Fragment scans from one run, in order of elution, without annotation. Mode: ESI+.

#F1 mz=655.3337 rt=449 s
91.0528 15
133.0856 26
178.1169 17
181.0281 17
307.1013 18
307.2636 33
308.2648 19
363.1787 16
364.1732 17
543.1932 19
599.2459 30
611.0193 33
653.4147 15
655.3331 999

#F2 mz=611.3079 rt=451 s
109.1006 37
133.0831 88
147.0454 65
227.2007 36
307.2610 156
308.2702 44
354.0727 25
437.2349 32
566.6763 24
580.8661 24
581.3334 24
607.8807 31
611.3085 999

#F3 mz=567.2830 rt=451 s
177.1150 8
227.2000 23
228.2005 9
307.2677 15
564.6668 10
567.2822 999

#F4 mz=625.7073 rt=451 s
331.9537 44
393.9709 39
413.9725 43
455.9925 53
475.9918 43
477.9904 61
540.0059 185
541.0106 74
558.0168 60
559.0186 37
622.0297 962
623.0328 999
624.0357 191
625.7067 89

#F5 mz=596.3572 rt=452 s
89.0598 61
133.0875 133
227.2006 275
228.2042 68
307.2631 219
525.2969 52
569.3243 45
594.3498 49
596.3553 999

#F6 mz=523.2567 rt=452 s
227.1973 46
228.2057 12
255.2294 12
523.2559 999

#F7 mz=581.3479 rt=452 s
89.0592 50
121.0994 50
227.1991 54
302.2434 166
303.2460 71
307.2614 181
493.2651 62
525.2828 48
558.0068 52
579.3370 75
579.6714 49
581.3460 999

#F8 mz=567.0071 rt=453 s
89.0587 83
302.2470 164
307.2633 253
536.3246 102
563.8598 186
564.3636 107
564.9974 74
567.0079 999

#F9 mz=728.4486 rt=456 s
89.0598 22
95.0864 17
133.0858 51
177.1134 26
192.1183 12
263.2383 20
307.2657 158
308.2683 28
481.2655 15
662.4078 31
725.4380 21
725.9354 12
726.4473 13
728.4475 999

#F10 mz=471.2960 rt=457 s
103.0759 24
104.9926 18
271.1252 20
333.1852 19
471.2947 999

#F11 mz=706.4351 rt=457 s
133.0852 23
177.1120 17
307.2637 145
308.2681 29
309.2795 27
537.3177 18
644.0155 21
703.4111 17
703.9256 42
706.4337 999

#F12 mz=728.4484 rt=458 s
89.0585 28
227.2044 24
255.2311 177
256.2300 27
307.2622 145
564.3116 37
662.4116 52
662.9001 24
663.4137 26
725.4486 33
725.9390 27
728.4473 999

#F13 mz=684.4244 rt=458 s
131.0728 29
133.0855 33
166.0919 23
307.2642 130
681.4145 28
684.4197 999

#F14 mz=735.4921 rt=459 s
255.2337 15
256.2381 9
305.2509 12
507.2757 22
508.2770 6
732.4899 9
735.4921 999

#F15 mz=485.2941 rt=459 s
81.0709 33
85.0277 38
91.0544 85
104.0616 55
127.0761 82
133.1009 999
134.1050 112
147.0788 33
149.0959 363
153.0945 74
171.1028 90
189.1118 46

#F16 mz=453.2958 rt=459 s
80.9474 76
133.0872 54
333.1989 47
453.2930 999

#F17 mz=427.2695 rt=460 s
311.2926 71
425.3712 49
427.2676 999

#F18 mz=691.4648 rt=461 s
177.1129 7
255.2353 10
256.2385 10
287.2364 7
305.2495 35
306.2526 10
307.2643 5
463.2536 5
688.4769 27
689.4309 5
689.4694 9
689.9282 5
691.4650 999

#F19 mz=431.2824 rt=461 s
311.2961 112
428.7708 105
431.2823 999

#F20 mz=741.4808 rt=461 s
257.2300 80
307.2659 50
741.4833 999

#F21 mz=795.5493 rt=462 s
795.5504 999

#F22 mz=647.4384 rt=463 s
109.0993 34
305.2497 107
645.4074 59
645.4568 52
647.4376 999

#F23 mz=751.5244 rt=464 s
751.5232 999

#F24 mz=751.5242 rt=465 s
133.0853 21
283.2675 33
437.1964 14
751.5232 999

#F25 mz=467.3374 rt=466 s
140.0697 34
207.0313 72
209.0294 46
223.0634 42
225.0448 92
226.0434 40
255.2329 124
282.0516 69
283.0479 48
299.0663 57
300.0671 56
301.0619 59
302.0604 52
467.3370 999

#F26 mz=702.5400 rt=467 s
89.0572 428
103.0756 999
133.0838 631
147.1016 583
177.1087 560
283.2642 480
699.4572 787
700.4430 508
702.5356 583

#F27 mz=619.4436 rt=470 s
269.9385 9
289.9461 12
331.9547 25
351.9607 14
393.9730 35
413.9802 26
415.9766 28
455.9908 35
475.9950 36
477.9914 66
540.0088 177
541.0139 12
558.0207 57
619.4429 999

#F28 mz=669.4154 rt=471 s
89.0600 29
133.0864 38
281.2510 29
307.2645 51
308.2748 20
667.4503 56
669.4152 999

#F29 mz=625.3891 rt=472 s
477.9905 37
540.0082 123
558.0198 46
622.0326 999
623.0355 262
625.3883 200

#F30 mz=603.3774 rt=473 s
81.0675 6
93.0683 6
95.0859 8
109.1025 7
123.1169 10
133.0857 10
147.1160 5
163.1478 7
177.1104 8
289.2549 6
307.2636 66
308.2681 13
600.8721 7
603.3747 999

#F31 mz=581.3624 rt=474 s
81.0700 9
89.0595 10
95.0857 12
133.0878 7
177.1133 7
289.2520 5
307.2650 57
308.2703 15
309.2833 6
578.3585 8
581.3613 999

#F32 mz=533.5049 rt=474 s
531.3898 999

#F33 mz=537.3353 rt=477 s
95.0853 19
161.1302 11
188.1009 9
307.2628 55
308.2650 16
349.1898 12
437.2401 13
534.3200 8
537.3347 999

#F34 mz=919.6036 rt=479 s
307.2662 11
308.2689 10
919.6032 999

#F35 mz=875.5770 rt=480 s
307.2650 8
308.2670 9
875.5772 999

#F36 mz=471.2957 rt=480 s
80.9477 118
109.1052 108
133.1003 133
251.0483 129
307.1066 124
353.2717 129
354.0792 103
471.2957 999

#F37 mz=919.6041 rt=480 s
304.2593 5
307.2668 14
308.2684 14
789.9919 6
831.5575 10
875.5909 5
915.6365 5
919.6048 999

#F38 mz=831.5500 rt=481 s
307.2639 6
308.2682 6
831.5508 999

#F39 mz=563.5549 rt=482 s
97.1013 70
111.1167 49
114.0914 54
121.1013 47
128.1074 50
135.1168 83
149.1326 72
163.1486 52
247.2431 226
248.2463 47
265.2539 251
266.2572 51
282.2805 999
283.2840 206

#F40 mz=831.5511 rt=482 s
307.2645 11
308.2670 8
831.5509 999

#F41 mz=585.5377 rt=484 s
304.2631 999
305.2657 261

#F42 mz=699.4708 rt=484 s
699.4703 999

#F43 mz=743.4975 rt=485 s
743.4974 999

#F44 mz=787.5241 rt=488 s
307.2628 8
787.5235 999

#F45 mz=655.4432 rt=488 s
163.1095 27
184.0276 29
198.8580 33
267.1263 53
323.1846 107
372.1785 35
655.4427 999

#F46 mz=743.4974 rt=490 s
307.2613 6
743.4972 999

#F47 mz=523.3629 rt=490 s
133.0864 9
283.2642 104
284.2669 16
523.3640 999

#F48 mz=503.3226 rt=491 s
80.9487 10
83.0863 12
89.0605 7
95.0842 14
109.1023 14
137.1361 7
177.1154 10
283.2631 201
284.2680 33
307.2678 30
435.3152 7
500.8087 9
501.3643 8
503.3199 999

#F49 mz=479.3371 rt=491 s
89.0579 25
95.0848 11
133.0859 29
177.1112 10
199.0947 12
283.2642 265
284.2681 74
479.3377 999

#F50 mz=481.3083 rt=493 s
283.2635 220
284.2704 44
479.3367 180
481.3093 999

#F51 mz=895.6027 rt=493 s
283.2642 18
284.2678 21
895.6025 999

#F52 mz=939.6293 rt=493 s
133.0837 16
283.2641 24
284.2723 36
851.5793 12
939.6301 999

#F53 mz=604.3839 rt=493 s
135.1165 15
177.1134 10
307.2642 46
309.2795 94
310.2802 18
311.2914 11
601.3682 11
604.3831 999

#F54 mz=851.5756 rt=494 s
283.2641 13
284.2675 10
851.5761 999

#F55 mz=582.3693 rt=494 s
133.0862 9
144.0747 7
177.1122 8
309.2804 117
310.2837 26
393.2111 8
437.2366 5
582.3692 999

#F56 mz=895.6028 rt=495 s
133.0845 24
256.8199 20
284.2644 23
582.3702 29
582.8632 37
637.3199 17
659.2896 71
660.2994 37
661.3010 17
717.2507 50
719.2552 20
807.5602 23
893.5649 18
895.6042 999

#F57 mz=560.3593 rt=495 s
89.0622 8
121.1012 6
133.0863 9
309.2802 138
310.2821 35
311.2871 6
560.3559 999

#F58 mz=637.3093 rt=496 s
147.1171 89
239.0475 55
337.0254 383
338.0286 54
393.0880 393
394.0924 67
469.1201 90
525.1834 406
526.1868 119
581.2466 999
582.2501 331
583.2517 59
637.3093 304

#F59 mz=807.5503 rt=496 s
283.2630 7
284.2654 9
807.5494 999

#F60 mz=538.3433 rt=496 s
89.0603 6
95.0839 6
133.0850 13
177.1117 11
256.2655 7
265.2522 7
309.2800 146
310.2820 28
311.2907 8
349.1851 8
535.3309 5
538.3428 999

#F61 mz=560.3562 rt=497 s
95.0849 26
309.2787 155
310.2784 73
560.3564 999

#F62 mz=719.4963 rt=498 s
283.2645 8
284.2684 6
719.4964 999

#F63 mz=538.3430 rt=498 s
256.2675 42
283.2680 38
284.2948 80
309.2807 156
538.3417 999

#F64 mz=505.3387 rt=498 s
73.0285 66
89.0583 56
97.1025 55
133.0857 91
144.0768 160
309.2798 999
310.2834 171
311.2815 87
437.2406 53

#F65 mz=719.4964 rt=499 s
283.2627 9
284.2676 6
719.4957 999

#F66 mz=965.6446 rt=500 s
133.0863 9
140.0673 6
309.2824 19
310.2835 21
961.6920 6
962.7041 8
965.6447 999

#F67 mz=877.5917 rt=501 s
309.2810 13
310.2835 13
877.5928 999

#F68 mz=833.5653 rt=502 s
309.2795 8
310.2828 12
833.5652 999

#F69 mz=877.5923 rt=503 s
309.2795 18
310.2829 11
789.5370 22
875.5656 8
877.5916 999

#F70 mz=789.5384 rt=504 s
309.2803 12
310.2841 12
789.5389 999

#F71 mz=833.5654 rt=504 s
309.2792 25
310.2844 17
831.5195 7
832.0233 6
833.5657 999

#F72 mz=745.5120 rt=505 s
310.2826 9
745.5122 999

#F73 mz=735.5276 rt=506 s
133.0863 10
177.1147 5
307.2639 12
308.2621 5
309.2792 119
310.2854 8
335.2938 6
379.3211 38
380.3227 6
401.3058 19
732.4968 17
735.5276 999

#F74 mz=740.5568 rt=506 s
89.0596 35
133.0854 75
177.1103 32
227.1993 39
291.2686 37
309.2807 999
310.2817 236
353.3082 40
401.3054 46
736.5353 68
737.5340 229
738.4943 46
738.5378 52

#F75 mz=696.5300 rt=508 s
89.0610 32
133.0841 43
309.2796 864
310.2819 100
311.2889 37
692.5082 152
693.4195 48
693.5067 999
694.4456 70
694.5105 171

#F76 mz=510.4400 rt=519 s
89.0616 197
103.0756 135
132.9884 121
133.0856 184
256.2657 999
257.2702 160
283.2640 819

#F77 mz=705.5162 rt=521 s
393.2960 32
394.3101 25
605.3881 23
651.3932 31
703.4880 40
705.5142 999

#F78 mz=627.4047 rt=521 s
311.2929 114
396.0948 56
542.0086 59
623.0216 50
624.0363 999
625.0431 110
627.4074 510

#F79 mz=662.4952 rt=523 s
198.1850 125
337.3104 177
583.3689 123
659.4344 190
662.4988 999

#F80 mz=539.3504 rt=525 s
184.8911 28
256.2641 117
281.2964 22
282.2843 42
283.2648 35
284.2951 38
285.2979 40
311.2970 243
312.2980 58
377.2069 20
537.3146 30
539.3502 999

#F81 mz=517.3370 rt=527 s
311.2941 147
517.3377 999

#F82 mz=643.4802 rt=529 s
184.8867 21
640.4509 16
641.4052 35
641.7292 14
643.4772 999

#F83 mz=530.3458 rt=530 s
119.0857 26
184.8916 24
337.3121 74
530.3450 999

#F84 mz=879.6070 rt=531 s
89.0590 12
133.0840 15
312.2990 12
877.5914 11
879.6075 999

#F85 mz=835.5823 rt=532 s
311.2983 10
312.3014 7
833.5657 15
835.5808 999

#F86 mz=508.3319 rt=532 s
256.2651 108
284.8149 44
337.3192 61
508.3323 999

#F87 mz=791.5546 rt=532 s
311.2957 7
312.2961 11
789.5366 41
791.5542 999

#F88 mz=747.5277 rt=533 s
311.2943 6
312.2974 10
747.5285 999

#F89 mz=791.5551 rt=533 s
184.8898 10
311.3009 6
312.2975 10
789.5381 112
791.5554 999

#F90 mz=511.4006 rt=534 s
80.9491 36
184.8914 29
256.2638 128
257.2694 41
274.2765 52
283.2618 91
284.2681 41
509.3226 35
511.3990 999

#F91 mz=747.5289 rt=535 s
284.8152 14
744.4760 15
745.5150 420
747.5274 999

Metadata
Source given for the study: Marine Sediment
Acquired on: impact
Material: marine reef sediment
Extract: 50% methanol
Method: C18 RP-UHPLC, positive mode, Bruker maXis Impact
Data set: SEED Sediment Samples Dec 2018
